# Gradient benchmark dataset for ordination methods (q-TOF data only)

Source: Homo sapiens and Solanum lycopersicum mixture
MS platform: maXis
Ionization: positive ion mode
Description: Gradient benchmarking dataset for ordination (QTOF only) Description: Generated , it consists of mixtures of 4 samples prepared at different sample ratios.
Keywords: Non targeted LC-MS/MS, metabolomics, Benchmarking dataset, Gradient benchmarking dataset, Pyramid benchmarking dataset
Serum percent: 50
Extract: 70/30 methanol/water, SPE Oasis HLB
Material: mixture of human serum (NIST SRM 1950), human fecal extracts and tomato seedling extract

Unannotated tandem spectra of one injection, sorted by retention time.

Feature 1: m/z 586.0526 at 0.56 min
over 60%: 558.0162 | 5 to 25%: 586.0459 475.9937 559.0182 393.9655 455.9819 560.0250 331.9588 413.9673 351.9570 | up to 5%: 84.9389 309.9366 414.9803 206.9705 373.9618 125.9923 378.9913 475.9381 252.9292 289.9528 429.9007

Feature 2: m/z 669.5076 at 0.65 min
over 60%: 622.0290 | 5 to 25%: 623.0380 602.0203 540.0104 541.0087 624.0312 | up to 5%: 582.0312 603.0218 606.0042 461.7595

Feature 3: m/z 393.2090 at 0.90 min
over 60%: 393.2098 | 5 to 25%: 149.0202 | up to 5%: 270.9947 329.1732 101.0247 287.9875 255.0640 212.9159 164.0729 327.1621 367.9878 331.9607 155.9892 313.9182 334.1823

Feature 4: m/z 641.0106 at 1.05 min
over 60%: 602.0226 | 5 to 25%: 603.0189 582.0142 518.0046 540.0197 373.9422 455.9917 | up to 5%: 601.9167 622.0272 165.9705 283.1575 617.9716 637.9740

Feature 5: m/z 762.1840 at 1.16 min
over 60%: 463.1424 | 5 to 25%: 677.9646 622.0331 464.1452 540.0037 695.9780 317.0822 324.0175 | up to 5%: 721.9097 602.0284 126.0498 315.1094 331.1075 713.9800 395.0208 419.0867

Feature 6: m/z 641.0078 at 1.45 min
over 60%: 602.0269 | 25 to 60%: 333.0553 | 5 to 25%: 603.0265 582.0126 619.9602 562.0227 540.0015 339.2300 538.0186 286.9329 393.9684 334.0104 455.9841 | up to 5%: 637.9912 352.0207 414.9574 518.0087 119.0120 281.0176

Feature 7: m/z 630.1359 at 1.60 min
over 60%: 303.0485 331.0981 | 25 to 60%: 219.0192 377.0216 | 5 to 25%: 395.0310 304.0551 158.9938 419.0322 325.0310 503.0513 324.0207 340.9949 378.0201 287.0471 485.0369 201.0082 161.0146 359.0067 243.0179 486.0433 129.0518 401.0168

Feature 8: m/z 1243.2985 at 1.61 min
over 60%: 633.1422 | 25 to 60%: 634.1451 | 5 to 25%: 303.0511 635.1465 629.0511 | up to 5%: 633.0563

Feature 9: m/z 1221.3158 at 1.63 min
over 60%: 303.0497 | 5 to 25%: 304.0525 465.1024 | up to 5%: 466.1064

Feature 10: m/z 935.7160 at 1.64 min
over 60%: 303.0500 | 25 to 60%: 649.1146 | 5 to 25%: 631.0930 304.0524 650.1066 129.0550 419.0260 630.1292 632.0887 503.0447 485.0385 245.0320 185.0121 489.0586 334.0612 147.0592 203.0239 347.0623 476.0743 | up to 5%: 237.0238 85.0285 652.1071

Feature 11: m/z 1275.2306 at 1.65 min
over 60%: 658.0038 | 25 to 60%: 519.0224 | 5 to 25%: 659.0050 665.0837 660.0090 520.0194 633.1426 503.0271 655.9964 518.0137 666.0931 634.1541 517.0261 521.0292 443.0039 303.0545 | up to 5%: 667.0789 657.0038 951.1542 649.1119 647.0806

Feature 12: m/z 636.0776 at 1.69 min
over 60%: 331.0994 633.1403 622.0290 | 25 to 60%: 634.1470 | 5 to 25%: 303.0517 377.0165 332.1038 304.0544 219.0186 395.0323 340.9951 623.0250 203.0228 324.0321 487.0914 325.0316 237.0289 143.0027 419.0284 378.0249 201.0061 333.1105

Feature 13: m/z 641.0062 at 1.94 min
over 60%: 602.0247 | 5 to 25%: 603.0301 637.9738 540.0018 582.0120 517.9866 604.0273 537.9999 641.0004 125.9899 562.0007 619.9691 455.9686 501.9943 | up to 5%: 601.9624 247.9266 415.9813 393.9749 374.9704 453.9966 319.1890 175.0107

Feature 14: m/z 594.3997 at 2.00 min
over 60%: 576.3890 255.2108 | 25 to 60%: 577.3910 | 5 to 25%: 435.2754 594.4031 256.2161 273.2201 161.1307 436.2732 578.3915 547.3710 149.0924 | up to 5%: 147.1116 112.0750 85.0274

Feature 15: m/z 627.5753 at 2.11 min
over 60%: 622.0290 | 25 to 60%: 624.0334 625.0374 361.0227 287.0545 | 5 to 25%: 325.0060 623.0305 542.0010 379.0326 201.0089 219.0205 540.0050 623.9708 487.0568 362.0236 415.9776 343.0110 360.9562 469.0411 289.9247 457.0061 101.0716

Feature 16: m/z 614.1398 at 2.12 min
over 60%: 287.0537 331.0986 | 25 to 60%: 110.0708 | 5 to 25%: 361.0230 219.0159 379.0319 308.0299 309.0325 201.0062 487.0524 288.0628 362.0249 471.0822 143.0032 287.0090 326.0658 185.0169 558.0145 463.2506 237.0278 385.0173 335.1678

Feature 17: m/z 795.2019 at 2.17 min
over 60%: 263.1381 110.0710 | 5 to 25%: 264.1403 310.1388 464.2172 225.0983 729.9312 492.2235 709.9287 350.1469 155.0840 213.0900 711.9244 731.9271 792.3497 311.1368 235.1146 322.1509 382.1826 367.1696 627.2819 443.2036

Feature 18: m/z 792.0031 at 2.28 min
over 60%: 263.1393 | 25 to 60%: 110.0708 | 5 to 25%: 264.1406 310.1390 311.1313 464.2167 443.2033 213.0872 283.1380 350.1479 527.7443 155.0801 577.2799 577.7777 655.2890 705.3309 421.7022 382.1860 492.2191 324.1306 711.9156 616.2886

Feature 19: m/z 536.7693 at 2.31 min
over 60%: 527.7634 | 25 to 60%: 528.2672 | 5 to 25%: 112.0759 414.3338 528.7656 415.3394 145.0492 | up to 5%: 529.2693 161.1311 115.0380 457.2024 255.2104

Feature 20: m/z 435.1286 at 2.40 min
over 60%: 231.0641 | 25 to 60%: 414.3324 273.0749 | 5 to 25%: 415.3399 255.2130 232.0685 273.2257 274.2249 274.0879 432.3485 161.1336 256.2124 | up to 5%: 255.0718 147.1148 131.0861 162.1394

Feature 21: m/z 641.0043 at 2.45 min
over 60%: 602.0250 | 5 to 25%: 582.0125 518.0052 603.0332 541.9971 393.9716 520.0015 455.9817 373.9739 | up to 5%: 617.9774 562.0393 321.2037 537.9952 621.9814 459.9876

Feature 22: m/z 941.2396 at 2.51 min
over 60%: 941.2321 | 25 to 60%: 639.1911 | 5 to 25%: 640.1960 493.1366 641.2105 | up to 5%: 177.0497 489.0505 331.0782 178.0582 510.5264 303.0540 309.0908 188.1093 622.0342 442.2295

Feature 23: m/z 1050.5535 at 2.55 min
over 60%: 1050.5503 | 5 to 25%: 1032.5415 622.0317 1033.5590 414.3385 295.1012 85.0265 163.0559 1034.5334 594.3987 | up to 5%: 257.2179 396.3211 596.4097 433.3450 273.2211 532.0285 397.3008 255.2128 432.3530

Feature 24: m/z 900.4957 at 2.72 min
over 60%: 900.4929 | 5 to 25%: 145.0475 414.3373 256.2133 279.1116 127.0402 | up to 5%: 255.2239 303.0416 684.5312 159.0955 403.1373

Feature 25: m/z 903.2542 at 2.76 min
over 60%: 287.0553 | 25 to 60%: 177.0539 | 5 to 25%: 901.4987 288.0579 291.0894 900.4987 167.0331 245.0785 255.2078 145.0305 | up to 5%: 145.0509 178.0600 97.0305 414.3394 292.0883 281.1010 622.0269

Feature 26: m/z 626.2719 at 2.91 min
over 60%: 623.0321 | 25 to 60%: 624.0348 | 5 to 25%: 541.0099 478.9922 477.9878 | up to 5%: 542.0149 622.0324 540.0064 559.0190

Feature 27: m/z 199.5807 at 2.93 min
over 60%: 183.0249 113.1071 139.0531 | 25 to 60%: 196.0767 165.0724 178.0645 | 5 to 25%: 184.0165 164.0493 166.0681 114.1088 187.0085 174.9727 105.9586

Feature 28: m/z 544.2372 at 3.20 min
over 60%: 416.3520 | 25 to 60%: 275.9931 417.3554 | 5 to 25%: 277.0000 378.0241 255.2110 288.9987 273.2184 161.1329 185.9594 215.9711 398.3369 209.9623 287.9948 186.9699 414.3369 216.9792 187.9755 169.9653 234.9920 173.9607 290.0065

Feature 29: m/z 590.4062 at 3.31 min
over 60%: 343.1664 590.4061 344.1721 | 5 to 25%: 468.2544 253.1949 469.2519 345.1784 145.1019 573.4023 343.1208 466.2376 133.0510 572.3946 416.3465 115.0426 271.2039 | up to 5%: 336.1234 404.0343 336.1694 175.0801 173.0735 250.1861

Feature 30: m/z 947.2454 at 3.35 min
over 60%: 639.1358 | 25 to 60%: 301.0375 207.0648 640.1425 621.1275 479.0958 303.0826 | 5 to 25%: 485.0736 622.1274 302.0375 337.0911 167.0724 641.1485 273.0368 486.0754 327.0472 525.1050 508.0846 313.0367 280.1167 257.0791 208.0663

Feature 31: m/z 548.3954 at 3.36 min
over 60%: 548.3949 | 5 to 25%: 255.2100 530.3790 161.1336 531.3816 | up to 5%: 405.2616 147.1201 256.2136 416.3531 181.0870 114.0894 273.2208 406.2617 266.9171 126.1226 533.3647 173.1375 366.0488 119.0517

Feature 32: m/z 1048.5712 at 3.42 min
over 60%: 1048.5667 | up to 5%: 622.0265 416.3540 145.0482 430.3696 593.4252 295.0994 255.2120 1032.3978 957.6857 585.0237 163.0571

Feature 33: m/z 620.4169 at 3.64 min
over 60%: 540.0059 | 25 to 60%: 477.9897 558.0165 | 5 to 25%: 475.9938 393.9707 455.9879 413.9749 415.9714 331.9538 541.0076 351.9601 457.9831 289.9436 | up to 5%: 353.9566 269.9371 290.9278 329.9598 287.9470 395.9664 373.9643 291.9382 478.9897

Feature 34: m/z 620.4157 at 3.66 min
over 60%: 540.0066 | 25 to 60%: 477.9902 558.0175 | 5 to 25%: 475.9932 455.9878 393.9717 415.9733 413.9770 331.9546 541.0095 351.9600 289.9446 457.9822 | up to 5%: 353.9555 395.9684 290.9273 333.9493 291.9381 373.9672 478.9829 269.9386 287.9494

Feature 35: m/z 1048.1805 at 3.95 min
over 60%: 274.0915 | 25 to 60%: 204.0860 217.0815 186.0760 292.1024 138.0539 189.0875 | 5 to 25%: 144.0674 168.0633 288.1173 126.0537 167.0314 316.1154 275.0983 197.0470 161.0929 121.0272 201.1205 179.0350 256.0789 218.0853 196.0623

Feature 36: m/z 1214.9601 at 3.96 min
over 60%: 274.0924 | 25 to 60%: 204.0854 292.1037 | 5 to 25%: 275.0954 186.0768 217.0814 197.0439 167.0358 144.0664 138.0540 189.0850 126.0560 288.1155 256.0825 179.0345 154.0524 196.0599 182.0448 168.0642 366.1339 215.0549 293.1072

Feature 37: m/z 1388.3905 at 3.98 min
over 60%: 274.0916 | 25 to 60%: 292.1029 204.0844 | 5 to 25%: 186.0748 217.0792 167.0343 275.0956 495.1839 197.0456 232.0813 121.0281 256.0792 126.0543 288.1205 215.0539 1346.9546 168.0639 532.1907 144.0665 189.0857 138.0540 | up to 5%: 293.1068

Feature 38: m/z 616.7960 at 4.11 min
over 60%: 540.0025 416.3403 | 25 to 60%: 337.2160 198.0903 339.2200 351.9554

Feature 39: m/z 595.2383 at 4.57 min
over 60%: 295.0944 | 5 to 25%: 296.1025 321.0693 277.0850 293.0838 147.0454 235.0773 267.1033 253.0858 433.1786 121.0668 279.0812 201.0611 322.0936 263.0722 432.1810 297.1126 269.1118 339.2181 | up to 5%: 264.0695 424.0624 177.0525

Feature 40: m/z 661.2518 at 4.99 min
over 60%: 619.2383 | 25 to 60%: 620.2427 661.2563 | 5 to 25%: 621.2391 559.2170 560.2151 561.2248 587.2179 588.2233 622.2431 602.0233

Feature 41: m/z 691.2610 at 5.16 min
over 60%: 691.2603 | 25 to 60%: 602.0306 | 5 to 25%: 660.2346 540.0038 661.2412 659.2478 519.9962 455.9933 622.0257 464.1269 515.1949 600.2206 555.1768 601.2399 513.1926 649.2539 674.2468 146.9698 602.2219 177.0648 649.9847 413.9709

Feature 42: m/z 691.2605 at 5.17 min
over 60%: 691.2628 | 5 to 25%: 540.0070 602.0242 660.2490 661.2378 513.1816 600.2171 659.2234 676.2449 633.2571 673.2546 622.0198 601.2208 185.9500 477.9830 | up to 5%: 649.9984 601.1791 603.0403 675.9166 648.9721 131.0889 513.1382

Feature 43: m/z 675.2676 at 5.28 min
over 60%: 633.2567 634.2549 | 25 to 60%: 675.2715 635.2521 | 5 to 25%: 573.2358 574.2318 601.2279 602.0207 602.2374 636.2725 575.2217 | up to 5%: 122.0679 498.1893 673.3351 133.0634 301.0435 172.9545 147.1144 331.0005

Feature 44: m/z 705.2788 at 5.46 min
over 60%: 705.2764 | 5 to 25%: 674.2618 513.1851 687.2617 622.0502 617.2328 644.0173 688.2828 185.1571 676.2693 675.2752 614.2180 602.0328 690.2496 615.2217 630.2621 673.2441 183.0612 505.9431 279.1588 316.2892

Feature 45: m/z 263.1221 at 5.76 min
over 60%: 131.0010 149.0122 | 25 to 60%: 167.0227 98.9726 | 5 to 25%: 112.9883 97.0307 152.9841 177.0089 134.9973 191.0259 85.0293 93.0705 101.0120 172.0254 95.0868 105.0667 82.9804 133.0041 203.0275 94.0182 | up to 5%: 97.0657 160.0001

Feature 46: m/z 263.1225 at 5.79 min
over 60%: 131.0004 149.0115 | 25 to 60%: 98.9742 | 5 to 25%: 167.0214 112.9898 191.0193 97.0280 170.9967 131.0855 177.0061 82.9799 152.9897 128.9860 124.9871 132.9988 109.0298 227.0201 162.9854 221.0849 105.0708 189.0059 143.0030

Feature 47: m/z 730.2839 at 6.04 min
over 60%: 333.1515 | 5 to 25%: 334.1540 332.1443 406.1822 331.1562 407.1877 | up to 5%: 376.1709 408.1919 335.1576 335.2623

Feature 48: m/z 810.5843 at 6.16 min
over 60%: 810.5873 | 25 to 60%: 255.2112 | 5 to 25%: 437.1900 438.1966 161.1306 792.5750 215.1756 184.0709 120.0773 190.0506 256.2120 306.9295 119.0883 622.0309 239.1384 267.1279 131.0698

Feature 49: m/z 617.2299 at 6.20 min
over 60%: 617.2319 540.0068 | 25 to 60%: 282.9810 300.9928 357.0230 558.0242 317.1790 375.0315 476.0000 331.9486 201.0062 393.9643 477.9933 | 5 to 25%: 455.9880 477.9627 351.9660 318.1726 557.2083 579.2274 264.9632 224.0555 189.9967

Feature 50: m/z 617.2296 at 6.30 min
over 60%: 617.2305 | 25 to 60%: 283.0185 300.9897 282.9804 317.1772 264.9691 | 5 to 25%: 337.2728 201.0049 540.0032 335.1875 357.0144 391.2207 558.0175 477.9902 599.2202 557.2045 | up to 5%: 318.1849 375.0284 246.9564 489.1786 203.0481 301.9980

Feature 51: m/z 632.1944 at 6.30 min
over 60%: 333.1511 | 25 to 60%: 371.9786 334.1519 335.2563 | 5 to 25%: 312.9673 372.9858 332.1443 374.9921 363.2465 205.9895 270.9573 331.1473 407.1804 473.1925 335.1522 331.1261 233.9830 280.9457 298.9555 262.9332 331.1016 300.9548

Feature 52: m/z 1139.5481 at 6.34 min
over 60%: 561.2714 | 25 to 60%: 562.2730 | 5 to 25%: 261.2212 335.2560 563.2729 127.0379 243.2155 | up to 5%: 617.2274 111.0403 190.9983 95.0865 209.0112 210.0214 336.2622 262.2180 109.0294 172.9962 564.2789 301.2146 540.3008 137.1304 123.1157

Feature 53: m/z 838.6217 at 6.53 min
over 60%: 838.6201 | 5 to 25%: 255.2123 | up to 5%: 261.2201 820.6029 256.2154 493.2400 696.4902 307.2241 337.2809 121.1019 129.0575 297.1265 120.0851 695.4819 114.0876 173.1335 596.7623 303.2340

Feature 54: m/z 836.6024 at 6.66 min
over 60%: 836.6025 | 5 to 25%: 253.1925 104.1067 105.0705 261.2250 | up to 5%: 818.5799 438.1311 414.3419 819.6295 818.6255 121.1000 157.1037 259.2050 347.1744 126.1161 147.1105

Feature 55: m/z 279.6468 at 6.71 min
over 60%: 184.0741 | 25 to 60%: 216.9766 136.9293 154.9414 172.9522 181.0254 124.9990 | 5 to 25%: 228.9809 198.9665 190.9625 112.9902 130.9995 192.9577 162.9450 240.0931 104.1071 166.0663 185.0720 110.9750 98.9866 105.0707 233.0829

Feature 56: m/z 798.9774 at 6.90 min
over 60%: 104.1061 | 25 to 60%: 483.2473 184.0736 | 5 to 25%: 542.3195 502.3273 473.1963 520.3389 539.3156 337.2734 240.0996 543.3210 503.3323 | up to 5%: 534.3537 86.0967 105.1097 146.9813 484.2606 558.2844 499.2160

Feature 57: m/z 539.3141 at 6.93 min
over 60%: 483.2482 | 25 to 60%: 104.1062 | 5 to 25%: 146.9809 337.2729 184.0743 502.3301 337.2032 473.1994 | up to 5%: 240.0993 484.2505 503.3324 439.2176 319.1944 455.1900 474.1990

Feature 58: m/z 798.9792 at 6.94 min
over 60%: 104.1067 | 25 to 60%: 483.2445 | 5 to 25%: 542.3227 502.3261 184.0765 473.1875 520.3439 240.1001 146.9814 543.3241 484.2437 507.2430 337.2881 241.1052 | up to 5%: 455.2157 521.3459 539.8190 79.0579 428.3437 184.0290 499.2087 515.9155

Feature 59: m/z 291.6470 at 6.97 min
over 60%: 184.0738 | 25 to 60%: 198.9685 104.1063 190.9606 125.0002 180.9573 216.9797 | 5 to 25%: 162.9494 136.9297 154.9431 112.9915 172.9517 228.9780 118.9218 192.9550 185.0781 166.0616 210.9659 240.0994 240.0326 130.9975 86.0934

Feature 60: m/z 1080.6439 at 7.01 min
over 60%: 333.1504 566.3207 | 25 to 60%: 507.2484 104.1056 406.1779 334.1524 | 5 to 25%: 567.3215 332.1455 568.3301 407.1855 508.2482 184.0749 569.2365 520.3426 408.1945 376.1719 335.2613 564.2885 563.2963 544.3381 544.3001 | up to 5%: 569.2818

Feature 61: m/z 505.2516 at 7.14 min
over 60%: 195.0026 | 25 to 60%: 184.0727 | 5 to 25%: 311.2596 312.2611 | up to 5%: 104.1070 155.1115 319.2138 97.1051 185.0782

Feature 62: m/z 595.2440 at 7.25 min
over 60%: 595.2456 | 25 to 60%: 300.9896 282.9796 264.9664 313.2050 | 5 to 25%: 331.2146 182.9978 535.2247 369.2319 246.9607 375.0317 577.2360 357.0148 201.0060 219.0173 295.1940 | up to 5%: 140.9853 283.9850 242.9857 240.9673 161.0091 387.2427

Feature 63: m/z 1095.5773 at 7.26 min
over 60%: 539.2876 | 25 to 60%: 239.2358 | 5 to 25%: 540.2913 313.2726 541.2869 191.0013 | up to 5%: 240.2389 209.0106 257.2475 127.0389
